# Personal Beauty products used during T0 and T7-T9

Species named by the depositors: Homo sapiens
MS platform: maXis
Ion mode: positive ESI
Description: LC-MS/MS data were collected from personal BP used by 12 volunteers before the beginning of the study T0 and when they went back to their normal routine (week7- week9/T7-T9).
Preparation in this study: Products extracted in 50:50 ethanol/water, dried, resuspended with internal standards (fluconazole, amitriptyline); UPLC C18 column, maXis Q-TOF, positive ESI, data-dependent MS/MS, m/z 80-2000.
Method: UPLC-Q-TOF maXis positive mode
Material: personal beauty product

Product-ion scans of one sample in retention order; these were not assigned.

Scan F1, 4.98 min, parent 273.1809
89.066 70
103.075 51
107.073 56
137.096 57
152.990 62
157.104 43
178.049 24
194.083 7
212.984 24
217.015 56
229.101 49
231.025 52
238.033 64
240.172 17
255.165 60
255.189 60
257.107 28
271.284 24
273.181 100

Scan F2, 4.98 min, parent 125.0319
81.015 39
93.019 40
102.020 43
125.032 100

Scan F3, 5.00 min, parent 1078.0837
157.082 100
158.086 17
330.880 14
411.072 9
436.524 10
443.187 9
495.021 9
495.143 9
561.906 11
623.060 14
649.885 9
715.974 12
776.214 9
792.080 15
796.882 12
836.816 14
944.973 12
952.860 10
962.211 12
995.504 9
1028.107 12
1042.371 14

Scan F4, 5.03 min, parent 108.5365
87.005 33
90.942 41
98.510 100

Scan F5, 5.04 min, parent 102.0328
79.015 28
84.957 13
88.022 52
89.026 34
97.028 100

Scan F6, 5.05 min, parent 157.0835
101.950 41
116.964 26
133.048 33
157.085 100

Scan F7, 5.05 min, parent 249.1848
81.072 71
83.953 34
105.030 20
121.093 69
133.098 100
136.074 49
155.010 63
189.162 63

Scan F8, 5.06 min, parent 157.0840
147.054 38
154.044 45
157.082 100

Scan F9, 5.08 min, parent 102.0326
79.016 54
88.022 87
88.462 13
88.533 8
88.635 5
90.525 61
97.025 11
97.181 22
97.252 26
99.448 16
99.532 100

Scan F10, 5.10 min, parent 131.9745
97.029 68
108.017 46
113.071 48
113.964 100
114.103 47
115.086 58
120.024 83
131.974 61

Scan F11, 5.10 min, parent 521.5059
131.029 20
140.138 33
319.022 28
336.866 35
366.140 19
368.182 34
370.080 20
375.057 39
380.676 17
380.979 44
387.118 49
452.924 22
453.169 29
459.135 20
461.323 25
480.301 39
480.994 33
497.088 23
501.005 53
507.491 100
508.020 37
517.003 49

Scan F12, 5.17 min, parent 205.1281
93.052 83
133.969 70
140.966 85
142.001 92
142.072 42
170.980 64
178.118 79
183.973 66
187.112 100

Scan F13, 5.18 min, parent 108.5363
86.009 34
96.214 6
96.360 10
96.555 4
97.511 32
98.512 100
98.764 18

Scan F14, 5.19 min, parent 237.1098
111.078 34
115.124 18
119.087 34
125.039 39
137.133 32
151.034 24
195.987 33
203.180 31
211.914 13
237.110 100

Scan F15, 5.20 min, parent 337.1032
125.030 42
129.054 38
150.087 58
151.092 31
191.183 38
192.014 44
198.895 66
215.991 43
216.959 41
243.155 28
255.191 52
299.111 49
306.977 42
309.116 52
313.025 25
331.217 38
337.107 100

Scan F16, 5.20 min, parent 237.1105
81.065 20
123.114 17
125.032 25
133.082 13
159.008 25
163.022 10
174.006 25
195.106 15
212.781 26
212.995 19
219.052 20
219.170 24
229.110 39
237.112 100

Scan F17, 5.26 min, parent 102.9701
79.018 63
87.985 46
88.023 95
91.026 100
97.028 51

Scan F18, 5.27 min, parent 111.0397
86.902 59
87.041 72
88.023 100
91.028 92
96.004 92
97.027 100
99.019 62
100.034 99
102.036 70
105.022 44
111.038 80

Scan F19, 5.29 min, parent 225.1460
114.088 61
128.105 74
177.980 57
189.039 78
199.968 100
206.983 71

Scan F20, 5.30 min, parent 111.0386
77.996 32
79.017 40
87.001 47
88.023 30
97.027 35
99.012 100
100.032 42
100.969 28
109.015 39
109.042 35
109.142 20

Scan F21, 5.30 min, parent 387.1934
162.008 23
175.017 87
193.032 23
215.048 26
223.090 20
226.272 11
228.118 14
237.218 34
271.062 15
275.079 20
303.171 12
317.767 19
321.100 19
327.231 19
331.132 85
331.702 9
331.770 9
332.135 49
339.209 31
371.263 13
385.158 20
387.190 100

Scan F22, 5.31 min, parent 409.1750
113.025 22
157.079 21
168.032 27
203.239 3
236.994 16
238.935 23
295.085 20
297.237 26
321.014 22
324.657 11
339.235 21
343.131 26
348.985 46
349.922 26
355.218 26
359.246 18
389.175 29
407.047 24
409.175 100

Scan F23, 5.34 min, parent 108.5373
87.002 36
97.509 38
98.512 100

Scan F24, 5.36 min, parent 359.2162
136.080 13
172.100 8
190.110 14
199.097 8
206.089 9
218.120 12
223.103 8
227.134 22
233.085 10
246.142 9
246.189 10
255.142 100
255.274 8
256.146 13
264.149 25
265.150 8
267.158 10
280.130 11
287.125 8
301.134 8
307.141 8
359.218 11

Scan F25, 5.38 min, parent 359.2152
105.034 15
133.037 14
151.110 15
164.082 18
199.117 13
209.119 14
218.124 32
220.118 13
227.130 27
235.104 13
246.133 17
250.091 15
251.076 14
254.309 13
255.144 100
256.149 16
259.122 14
264.147 32
282.122 16
301.143 13
349.145 17
359.215 52

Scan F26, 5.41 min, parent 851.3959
129.052 7
153.000 6
247.933 6
254.972 6
261.058 9
314.920 6
319.221 10
348.978 6
393.816 7
410.133 7
437.131 9
437.195 100
437.256 7
438.195 18
455.169 6
561.972 7
655.974 6
675.978 6
710.463 6
711.068 7
808.008 22
809.007 9

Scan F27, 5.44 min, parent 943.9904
157.081 30
249.143 13
250.173 48
338.876 29
380.164 18
406.834 27
415.793 21
456.880 21
495.105 30
526.749 21
561.058 18
618.933 21
629.796 23
633.789 19
685.371 14
696.984 28
729.619 19
800.207 25
800.590 24
822.928 25
888.010 24
943.988 100

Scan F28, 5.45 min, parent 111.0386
87.005 75
88.024 73
97.027 100
99.007 89
101.063 62
105.044 37
105.075 30
105.089 21
105.111 21

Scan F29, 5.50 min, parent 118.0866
89.059 24
118.086 100

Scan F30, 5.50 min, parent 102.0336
79.014 86
84.957 78
88.024 90
94.004 49
97.026 100

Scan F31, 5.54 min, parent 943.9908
168.037 25
233.075 17
293.189 29
350.863 15
352.186 17
434.081 18
464.835 17
490.524 29
521.257 20
601.934 20
613.120 18
634.189 16
643.273 25
663.226 18
689.014 23
706.558 17
710.638 14
719.543 17
781.074 17
843.021 15
939.920 14
943.997 100

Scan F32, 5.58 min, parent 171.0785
115.998 43
131.033 54
138.047 15
139.057 79
147.083 69
148.062 66
157.079 74
160.030 80
162.150 88
166.074 81
169.077 100

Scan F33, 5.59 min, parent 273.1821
107.071 28
115.966 17
138.017 2
172.951 17
205.011 4
210.966 19
226.910 16
237.181 11
239.197 15
251.073 8
273.182 100

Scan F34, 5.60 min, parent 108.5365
79.015 28
90.954 28
98.512 100

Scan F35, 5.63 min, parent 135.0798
93.065 47
117.069 62
118.048 34
135.078 100

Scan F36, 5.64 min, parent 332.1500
103.077 39
130.025 51
133.907 16
149.063 100
151.066 32
151.100 59
174.040 52
198.862 46
226.096 55
248.908 36
253.299 62
285.040 50
289.169 58
290.107 22
293.785 67
308.931 48

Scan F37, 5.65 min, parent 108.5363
98.989 92
100.074 100

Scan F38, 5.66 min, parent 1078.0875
82.997 23
154.093 15
157.084 100
254.144 19
318.920 18
328.757 11
378.237 14
463.062 15
497.009 16
504.978 16
572.873 17
618.676 18
701.021 10
725.014 16
753.072 14
768.243 11
821.076 10
866.859 11
964.840 15
967.070 13
1002.214 12
1036.257 10

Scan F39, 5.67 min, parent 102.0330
79.018 100
88.023 93
91.025 33
92.077 32
97.027 29
98.030 8

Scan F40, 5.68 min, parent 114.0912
114.091 100
114.169 5
114.203 11
114.283 10

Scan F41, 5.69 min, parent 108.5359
86.005 79
87.002 100
96.005 94

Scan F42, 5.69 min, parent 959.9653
235.134 21
243.034 19
321.121 19
342.840 19
433.001 28
505.935 18
512.561 22
554.986 18
555.347 18
611.704 17
614.120 18
623.710 18
629.183 17
659.826 18
692.070 23
714.943 20
741.361 19
823.550 30
827.308 23
836.977 18
941.005 21
959.967 100

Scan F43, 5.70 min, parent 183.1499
97.972 50
113.965 26
139.091 45
152.030 23
159.967 100
161.131 32
165.992 38
167.144 46
181.033 45

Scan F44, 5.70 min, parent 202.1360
115.979 49
116.005 43
143.960 48
159.115 100
159.977 50
160.121 35
167.144 48
174.077 85
174.143 44
177.982 53
180.020 47
185.152 45
187.111 71
192.033 46
202.133 45

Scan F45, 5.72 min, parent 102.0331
79.018 27
80.014 27
87.952 31
88.022 100
97.026 90
100.034 65
102.034 21

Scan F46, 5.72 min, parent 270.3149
147.005 7
149.144 15
153.127 12
156.181 12
158.190 9
159.189 7
163.075 13
182.902 12
183.085 6
185.035 10
204.062 10
211.212 13
223.098 12
229.221 12
230.249 3
235.103 7
251.262 4
255.201 14
266.151 19
270.317 100

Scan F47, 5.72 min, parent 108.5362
77.998 79
87.004 79
87.068 42
96.007 94
98.014 100

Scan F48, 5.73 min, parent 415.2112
119.085 27
133.063 100
228.169 56
229.122 36
247.117 32
263.118 35
279.113 41
281.140 63
283.146 23
295.197 34
299.193 19
301.184 17
323.158 29
330.891 29
336.148 30
342.111 36
354.241 17
355.282 55
357.143 30
358.203 29
377.263 36
397.227 39

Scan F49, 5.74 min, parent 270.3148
133.062 15
158.189 10
175.997 11
210.153 10
219.111 11
222.968 17
225.048 12
229.092 13
229.218 13
230.889 8
230.955 12
233.072 14
241.190 9
245.283 16
251.086 20
251.874 7
270.316 100

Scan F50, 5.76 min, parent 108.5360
87.003 40
96.010 100
99.013 45
105.010 10

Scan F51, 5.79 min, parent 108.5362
86.108 9
87.002 100
98.012 98

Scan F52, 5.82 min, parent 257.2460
125.130 34
131.106 25
139.112 35
145.028 40
236.153 17
238.895 27
239.163 33
257.248 100

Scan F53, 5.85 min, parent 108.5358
87.004 82
91.030 88
95.011 71
96.013 68
97.030 100
98.012 91

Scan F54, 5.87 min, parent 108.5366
87.319 7
94.229 6
98.511 100

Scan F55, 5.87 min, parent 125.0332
90.018 100

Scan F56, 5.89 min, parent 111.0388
90.877 14
96.007 39
97.027 100
99.013 63
100.012 64
100.033 52
106.018 66

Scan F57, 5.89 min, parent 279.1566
168.037 31
191.062 22
221.167 15
227.179 25
234.939 25
236.050 26
247.886 28
259.013 16
263.201 24
276.169 29
279.159 100

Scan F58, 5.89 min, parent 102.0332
79.016 100
88.022 53
97.032 49

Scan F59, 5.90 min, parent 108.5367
80.431 27
81.069 29
87.002 30
97.513 31
98.012 20
98.512 100

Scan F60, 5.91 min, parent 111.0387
89.506 39
97.029 35
98.513 100
99.013 32
